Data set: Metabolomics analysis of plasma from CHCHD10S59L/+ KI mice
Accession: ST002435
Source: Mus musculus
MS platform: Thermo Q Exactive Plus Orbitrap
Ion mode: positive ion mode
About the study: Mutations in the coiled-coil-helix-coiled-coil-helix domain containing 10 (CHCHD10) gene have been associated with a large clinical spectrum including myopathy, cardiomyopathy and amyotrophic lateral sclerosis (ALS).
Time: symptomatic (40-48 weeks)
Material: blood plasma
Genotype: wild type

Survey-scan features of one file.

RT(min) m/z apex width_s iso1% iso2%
9.79 792.500 7.7e5 3 71 -
9.79 526.334 6.3e5 2 55 -
9.79 428.713 4.4e5 2 - -
9.79 429.215 4.2e5 2 - -
9.80 688.381 1.1e6 2 58 -
9.80 615.352 4.8e5 3 71 -
9.80 101.072 1.3e6 4 - -
9.80 688.881 3.6e5 2 64 -
9.80 102.056 3.4e5 6 - -
9.81 790.994 2.1e6 3 83 -
9.81 344.693 9.5e5 3 19 -
9.81 503.325 4.5e5 3 - -
9.81 271.659 4.3e5 2 26 -
9.81 584.334 3.4e5 3 - -
9.81 651.411 3.4e5 2 - -
9.81 329.006 3.0e5 11 - -
9.81 171.077 1.6e6 5 - -
9.81 520.037 4.9e5 3 - -
9.81 542.817 3.0e5 2 - -
9.82 106.087 1.3e6 1 - -
9.82 223.989 1.0e6 1 - -
9.82 170.118 9.1e5 1 - -
9.82 148.074 4.9e5 3 - -
9.82 282.280 4.5e5 5 - -
9.82 184.986 4.5e5 1 - -
9.82 72.082 4.3e5 4 - -
9.82 136.112 3.5e5 52 - -
9.82 81.045 3.3e5 2 - -
9.82 139.988 2.9e5 2 - -
9.82 122.097 1.8e6 1 11 -
9.82 588.316 1.7e6 3 44 -
9.82 345.195 4.3e5 3 42 -
9.82 560.336 3.3e5 3 - -
9.83 144.066 1.5e6 28 - -
9.83 520.652 9.8e5 3 29 -
9.83 778.993 1.5e6 2 95 -
9.83 502.329 1.3e6 3 - -
9.83 570.342 9.5e5 4 - -
9.83 590.314 3.5e5 3 - -
9.83 58.065 3.2e5 1 - -
9.83 623.440 3.1e5 3 - -
9.83 155.107 3.0e5 4 - -
9.83 177.095 2.9e5 2 - -
9.84 520.827 5.2e5 3 - -
9.84 766.994 1.6e6 2 58 -
9.84 468.309 8.2e5 4 25 -
9.84 86.061 5.7e5 15 - -
9.84 566.312 4.1e5 6 - -
9.85 520.021 6.7e5 3 36 -
9.85 496.623 1.0e6 3 - -
9.86 767.495 1.6e6 3 57 -
9.86 143.082 1.5e6 4 - -
9.87 114.092 6.1e5 19 - -
9.87 112.076 5.2e5 11 - -
9.87 536.299 4.6e5 2 - -
9.87 258.111 4.1e5 3 - -
9.87 60.082 3.4e5 4 - -
9.87 71.074 3.3e5 3 - -
9.87 98.985 1.5e6 6 - -
9.87 147.085 5.8e5 5 - -
9.87 71.073 3.8e5 3 - -
9.87 497.783 3.1e5 3 - -
9.88 496.051 2.2e6 3 30 -
9.88 125.000 2.1e6 5 - -
9.88 61.041 6.6e5 11 - -
9.88 495.468 5.6e5 1 - -
9.88 289.178 4.1e5 6 - -
9.88 480.336 3.4e5 2 - -
9.88 497.641 4.7e5 4 - -
9.88 86.097 4.1e5 2 - -
9.89 564.316 2.1e6 5 - -
9.89 756.496 9.7e5 3 - -
9.89 508.827 6.8e5 5 - -
9.89 58.065 5.4e5 2 - -
9.89 599.441 4.5e5 5 - -
9.89 537.301 3.7e5 2 - -
9.89 215.085 3.6e5 4 - -
9.90 83.061 1.3e6 9 - -
9.90 496.036 6.0e5 3 - -
9.90 566.316 6.3e5 1 - -
9.90 149.024 4.6e5 89 - -
9.91 565.319 7.6e5 4 - -
9.91 765.986 3.7e5 2 125 -
9.91 172.133 5.4e5 21 - -
9.91 518.818 4.6e5 2 - -
9.91 152.039 3.0e5 3 - -
9.91 200.092 6.2e5 3 - -
9.91 479.336 5.4e5 2 - -
9.91 569.329 4.3e5 3 - -
9.91 538.352 4.0e5 2 - -
9.91 171.077 3.2e5 4 - -
9.92 132.077 8.4e5 1 - -
9.92 595.259 3.8e5 2 - -
9.93 122.097 2.0e6 6 - -
9.93 753.985 5.2e5 2 88 -
9.93 506.819 4.9e5 3 - -
9.93 568.326 1.5e6 3 - -
9.93 279.171 7.7e5 3 18 -
9.93 480.383 3.3e5 3 - -
9.94 524.372 2.3e6 3 33 7
9.94 522.358 1.9e6 2 34 -
9.94 88.076 1.8e6 2 - -
9.94 506.324 6.7e5 2 - -
9.94 544.341 6.2e5 2 - -
9.94 223.989 5.1e5 2 - -
9.94 668.416 4.5e5 3 41 -
9.94 758.572 3.8e5 3 - -
9.94 752.976 3.0e5 3 104 -
9.94 192.139 2.9e5 2 - -
9.94 72.082 7.3e5 2 - -
9.94 170.118 4.3e5 5 - -
9.94 325.249 3.4e5 2 - -
9.95 74.097 8.7e5 4 - -
9.95 505.811 4.1e5 3 - -
9.95 70.066 4.0e5 3 - -
9.96 562.301 5.3e5 4 49 -
9.97 262.166 1.7e6 4 17 -
9.97 505.310 7.0e5 3 - -
9.97 283.666 3.0e5 4 - -
9.98 564.368 5.1e5 4 30 -
9.99 248.150 1.1e6 4 - -
9.99 86.061 5.2e5 2 - -
9.99 83.061 1.2e6 6 - -
9.99 504.307 9.8e5 3 - -
9.99 520.281 8.5e5 3 30 -
9.99 606.318 3.0e5 3 39 -
9.99 152.071 2.9e5 6 - -
10.01 316.224 8.0e5 4 - -
10.01 530.360 4.2e5 3 35 -
10.01 141.066 3.7e5 5 - -
10.02 72.082 9.9e5 7 - -
10.02 86.061 6.0e5 4 - -
10.02 492.310 6.9e5 4 27 -
10.02 70.066 3.9e5 2 - -
10.05 106.087 1.5e6 16 - -
10.05 162.058 3.9e5 1 - -
10.06 88.076 2.0e6 10 - -
10.06 74.097 1.2e6 9 - -
10.06 176.165 1.2e6 4 - -
10.06 708.447 6.4e5 2 - -
10.06 127.051 4.7e5 1 - -
10.06 416.112 3.0e5 4 27 39
10.08 72.082 7.7e5 4 - -
10.08 325.188 6.9e5 3 20 -
10.08 692.416 4.5e5 3 - -
10.08 150.128 3.3e5 458 - -
10.08 127.051 8.9e5 3 - -
10.08 128.071 1.7e6 42 - -
10.08 147.077 7.8e5 7 - -
10.09 204.124 1.2e6 1 - -
10.09 582.320 1.5e6 3 37 -
10.09 114.092 6.2e5 23 - -
10.09 267.664 3.3e5 4 - -
10.10 240.090 5.2e5 3 - -
10.10 578.347 5.1e5 4 - -
10.10 124.087 4.4e5 9 - -
10.10 123.100 3.9e5 2 - -
10.10 329.006 3.3e5 6 - -
10.10 323.218 8.5e5 3 - -
10.10 60.082 6.3e5 5 - -
10.10 162.382 3.2e5 4 - -
10.10 480.346 2.9e5 3 - -
10.11 103.040 1.5e6 4 - -
10.11 147.085 5.5e5 10 - -
10.11 558.321 1.5e6 4 38 -
10.11 59.074 9.7e5 7 - -
10.11 136.022 3.4e5 9 - -
10.11 200.069 3.3e5 4 - -
10.12 83.061 1.4e6 6 - -
10.12 506.362 6.9e5 3 32 -
10.12 542.326 5.7e5 2 - -
10.12 184.095 5.0e5 4 - -
10.12 165.120 4.8e5 5 - -
10.12 490.292 4.5e5 3 - -
10.12 85.029 4.5e5 4 - -
10.12 271.666 5.6e5 3 - -
10.12 294.687 5.5e5 2 - -
10.12 175.108 1.3e6 7 - -
10.12 506.266 3.7e5 3 - -
10.13 86.061 6.6e5 11 - -
10.14 574.315 4.7e5 6 - -
10.15 112.076 7.9e5 16 - -
10.15 122.097 2.1e6 18 - -
10.15 319.224 1.5e6 4 - -
10.15 562.352 1.1e6 4 - -
10.15 136.112 4.0e5 16 - -
10.16 280.196 7.9e5 3 - -
10.16 160.122 4.7e5 6 - -
10.16 273.122 9.6e5 4 - -
10.16 504.344 4.4e5 3 - -
10.16 563.355 3.8e5 2 - -
10.17 74.097 9.9e5 4 - -
10.17 196.074 4.7e5 3 - -
10.17 255.134 9.1e5 3 - -
10.18 348.071 1.6e6 4 22 -
10.18 315.229 9.6e5 3 - -
10.18 159.115 4.6e5 5 - -
10.18 102.056 3.9e5 9 - -
10.19 132.077 1.5e6 1 - -
10.19 111.056 3.7e5 2 - -
10.19 297.179 1.0e6 4 - -
10.19 180.100 5.3e5 4 - -
10.19 160.037 3.7e5 4 - -
10.20 196.097 4.5e5 4 - -
10.20 176.140 4.0e5 5 - -
10.20 110.072 3.2e5 4 - -
10.20 184.072 5.7e5 5 - -
10.20 584.336 5.5e5 6 54 -
10.20 294.109 3.9e5 3 - -
10.20 561.339 5.7e5 6 - -
10.20 262.129 3.4e5 3 - -
10.21 132.077 1.7e6 4 - -
10.21 204.124 1.3e6 1 - -
10.21 170.118 6.2e5 1 - -
10.21 223.989 5.5e5 2 - -
10.21 160.134 5.2e5 2 - -
10.21 120.102 4.3e5 13 - -
10.21 81.046 3.9e5 2 - -
10.21 86.097 3.3e5 2 - -
10.21 173.092 2.9e5 4 - -
10.21 74.061 6.3e5 74 - -
10.21 572.298 3.3e5 3 - -
10.22 510.320 4.6e5 11 - -
10.23 61.041 8.6e5 14 - -
10.23 60.045 5.7e5 13 - -
10.24 174.113 5.7e5 4 - -
10.24 61.041 6.1e5 6 - -
10.25 279.171 6.3e5 3 25 -
10.25 191.103 3.5e5 5 - -
10.25 248.150 1.9e6 6 11 -
10.25 664.384 8.9e5 3 39 -
10.26 152.071 1.5e6 4 8 -
10.26 558.320 2.0e6 4 28 -
10.26 520.341 8.8e5 1 - -
10.26 524.373 6.4e5 1 24 -
10.26 480.346 5.3e5 5 28 -
10.26 522.357 3.8e5 1 24 -
10.27 86.061 5.5e5 3 - -
10.29 102.092 4.8e5 95 - -
10.29 176.129 3.8e5 4 - -
10.29 468.346 4.2e5 3 31 -
10.29 173.129 3.3e5 4 - -
10.29 72.082 8.7e5 4 6 -
10.30 213.124 8.0e5 8 14 -
10.31 104.108 1.9e6 1 - -
10.31 144.066 1.1e6 3 - -
10.31 520.342 6.3e5 1 24 -
10.31 187.108 6.1e5 4 - -
10.31 267.664 2.4e6 4 28 -
10.32 84.081 4.0e5 3 - -
10.32 70.066 4.6e5 8 - -
10.33 189.124 2.3e6 4 - -
10.33 112.076 4.6e5 1 - -
10.33 211.106 4.2e5 4 - -
10.33 141.066 1.4e6 4 - -
10.33 590.310 4.0e5 4 - -
10.34 74.097 9.5e5 2 - -
10.34 562.352 3.6e5 4 35 -
10.34 556.303 2.2e6 4 30 -
10.34 540.368 1.8e6 5 36 -
10.34 572.277 1.2e6 4 28 6
10.34 84.081 6.1e5 2 - -
10.35 70.066 4.5e5 2 - -
10.35 61.041 6.8e5 3 - -
10.35 102.056 3.5e5 2 - -
10.36 182.058 1.4e6 4 - -
10.36 204.124 5.4e5 1 - -
10.36 131.090 4.9e5 67 - -
10.36 60.045 4.6e5 2 - -
10.36 166.084 2.3e6 4 - -
10.36 58.066 8.1e5 3 - -
10.37 309.179 4.3e5 2 - -
10.37 202.155 4.1e5 4 - -
10.37 145.100 1.5e6 4 - -
10.37 74.097 1.1e6 2 - -
10.37 574.292 6.7e5 3 29 -
10.37 188.103 5.4e5 6 - -
10.37 267.135 5.4e5 4 - -
10.37 551.171 5.3e5 5 - -
10.37 224.627 4.1e5 3 - -
10.38 58.066 6.3e5 1 - -
10.38 229.130 3.3e5 4 - -
10.38 129.066 2.0e6 4 - -
10.38 259.666 1.8e6 3 23 -
10.38 84.081 7.6e5 3 8 -
10.38 60.045 4.4e5 4 - -
10.39 83.061 1.3e6 14 - -
10.39 547.387 1.1e6 3 48 -
10.39 560.336 5.0e5 8 33 -
10.39 592.326 3.9e5 3 - -
10.39 575.319 3.2e5 4 - -
10.39 559.322 3.1e5 4 - -
10.39 520.341 1.2e6 1 29 -
10.39 524.373 9.5e5 1 - -
10.39 282.280 7.1e5 1 - -
10.39 522.357 4.9e5 1 - -
10.39 582.341 3.2e5 3 - -
10.39 86.061 6.7e5 8 - -
10.40 74.097 1.0e6 2 - -
10.40 574.315 7.0e5 4 - -
10.41 454.331 5.0e5 4 26 -
10.41 110.072 3.8e5 3 - -
10.42 600.331 6.9e5 18 - -
10.42 61.041 6.6e5 5 - -
10.42 512.337 1.7e6 4 27 5
10.43 144.066 1.1e6 22 - -
10.43 114.092 4.9e5 9 - -
10.43 614.311 4.4e5 6 37 -
10.45 60.045 3.6e5 1 - -
10.46 588.272 2.2e6 4 31 10
10.46 508.305 6.3e5 6 30 -
10.46 538.353 2.5e6 8 29 -
10.47 112.076 6.8e5 8 - -
10.47 152.071 3.1e5 2 - -
10.47 566.311 4.4e5 6 - -
10.48 120.102 3.5e5 18 - -
10.48 532.304 6.1e5 8 28 -
10.49 533.371 6.9e5 4 35 -
10.49 152.071 4.2e5 2 12 -
10.50 191.103 1.7e6 3 8 -
10.50 70.066 9.4e5 7 4 -
10.50 406.271 7.4e5 4 26 -
10.50 213.064 1.1e6 4 8 9
10.50 86.061 5.6e5 3 - -
10.51 197.090 1.9e6 4 7 -
10.51 183.075 5.8e5 4 6 -
10.52 83.061 9.9e5 17 - -
10.52 152.071 5.3e5 2 - -
10.52 576.331 1.5e6 13 34 -
10.52 112.076 1.2e6 6 8 -
10.52 61.041 6.2e5 12 - -
10.52 72.045 5.5e5 4 - -
10.53 72.082 9.1e5 40 - -
10.54 650.369 1.1e6 3 33 8
10.55 496.341 1.5e6 1 27 -
10.55 520.341 5.1e5 1 33 -
10.57 132.077 1.6e6 1 - -
10.57 204.124 3.7e5 1 - -
10.57 526.389 3.1e5 4 27 -
10.58 261.145 3.5e5 3 10 -
10.58 572.298 7.6e5 4 29 -
10.59 522.357 3.3e5 6 28 -
10.60 74.097 1.1e6 34 - -
10.60 588.272 4.4e5 4 - -
10.60 518.326 3.5e5 4 - -
10.60 508.305 2.0e6 4 27 -
10.60 265.155 1.0e6 4 - -
10.60 86.061 5.1e5 4 - -
10.60 114.092 4.2e5 2 - -
10.61 592.327 1.5e6 5 33 -
10.62 130.050 5.0e5 3 - -
10.62 578.348 4.5e5 11 - -
10.62 614.311 7.5e5 5 33 -
10.63 212.101 1.3e6 3 8 -
10.63 228.075 7.9e5 3 10 8
10.63 127.087 5.0e5 4 8 -
10.64 112.076 5.1e5 6 - -
10.65 514.258 3.8e5 4 - -
10.65 548.300 1.3e6 4 29 50
10.65 534.318 1.2e6 4 28 -
10.66 418.271 3.3e5 4 24 -
10.66 594.342 3.4e5 4 38 -
10.67 86.061 5.8e5 5 - -
10.67 211.048 4.3e5 4 - -
10.68 114.092 4.8e5 5 - -
10.68 102.056 9.1e5 5 5 -
10.68 70.066 4.6e5 5 - -
10.68 170.118 4.0e5 3 - -
10.68 81.046 3.3e5 3 - -
10.69 132.077 1.7e6 3 5 -
10.69 204.124 5.3e5 2 - -
10.69 143.082 5.2e5 2 - -
10.69 171.077 2.9e5 2 - -
10.70 130.050 7.7e5 6 9 -
10.70 195.074 1.0e6 4 8 -
10.72 201.124 1.1e6 4 10 -
10.73 138.055 2.5e6 5 8 -
10.73 166.087 1.0e6 5 - -
10.74 130.050 7.6e5 5 - -
10.74 566.310 7.0e5 4 - -
10.76 574.314 2.2e6 7 27 -
10.76 70.066 1.1e6 7 - -
10.76 115.087 4.1e5 4 - -
10.77 113.072 1.4e6 5 6 -
10.77 61.041 6.3e5 2 - -
10.77 510.320 6.3e5 7 25 -
10.77 114.056 4.9e5 6 11 -
10.77 120.102 3.2e5 93 - -
10.77 590.287 1.8e6 4 28 10
10.77 112.076 5.0e5 9 - -
10.77 619.447 3.4e5 3 - -
10.78 143.082 1.6e6 3 - -
10.78 187.145 9.1e5 5 - -
10.78 132.077 1.8e6 2 - -
10.78 114.067 6.8e5 3 - -
10.78 170.118 6.0e5 2 - -
10.78 189.087 3.1e5 2 - -
10.79 450.227 3.2e5 4 29 -
10.79 496.341 1.5e6 1 29 -
10.79 520.341 4.7e5 1 - -
